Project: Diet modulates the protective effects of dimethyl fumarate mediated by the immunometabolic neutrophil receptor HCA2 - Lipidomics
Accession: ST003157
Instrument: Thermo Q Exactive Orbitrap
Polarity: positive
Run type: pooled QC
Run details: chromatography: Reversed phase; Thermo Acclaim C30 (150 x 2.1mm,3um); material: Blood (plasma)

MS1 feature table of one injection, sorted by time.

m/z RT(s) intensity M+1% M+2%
1916.788 1320 1.4e6 - -
1986.858 1320 9.5e5 - -
1905.803 1323 6.2e6 157 -
1312.190 1323 6.1e6 96 58
1012.927 1323 5.5e6 72 -
1951.780 1323 5.3e6 - -
1286.176 1323 4.5e6 105 58
1936.766 1323 4.5e6 180 107
1348.268 1323 4.0e6 - -
1314.278 1323 2.6e6 89 -
695.575 1323 2.5e6 - -
968.901 1323 2.4e6 72 -
904.871 1323 2.2e6 58 -
1977.791 1323 2.1e6 69 -
878.855 1323 1.9e6 - -
1927.774 1323 1.3e6 - -
607.602 1323 1.2e6 - -
1297.164 1323 1.1e6 - -
948.896 1326 9.3e6 66 -
974.912 1326 5.7e6 69 -
645.619 1326 4.9e6 52 -
922.881 1326 4.5e6 61 21
970.917 1326 4.4e6 69 -
834.828 1326 3.5e6 62 -
397.383 1326 3.5e6 - -
860.844 1326 3.3e6 - -
901.860 1326 1.6e6 - -
886.861 1326 1.6e6 71 -
953.852 1326 1.5e6 - -
808.813 1326 1.3e6 - -
865.800 1326 1.0e6 - -
1322.175 1326 9.3e5 90 -
944.902 1329 1.1e7 65 -
949.857 1329 5.3e6 63 -
1000.927 1329 3.2e6 73 -
975.872 1329 1.4e6 - -
979.867 1329 1.3e6 63 -
876.848 1329 1.3e6 - -
927.835 1329 7.2e5 80 -
1185.075 1329 3.5e5 - -
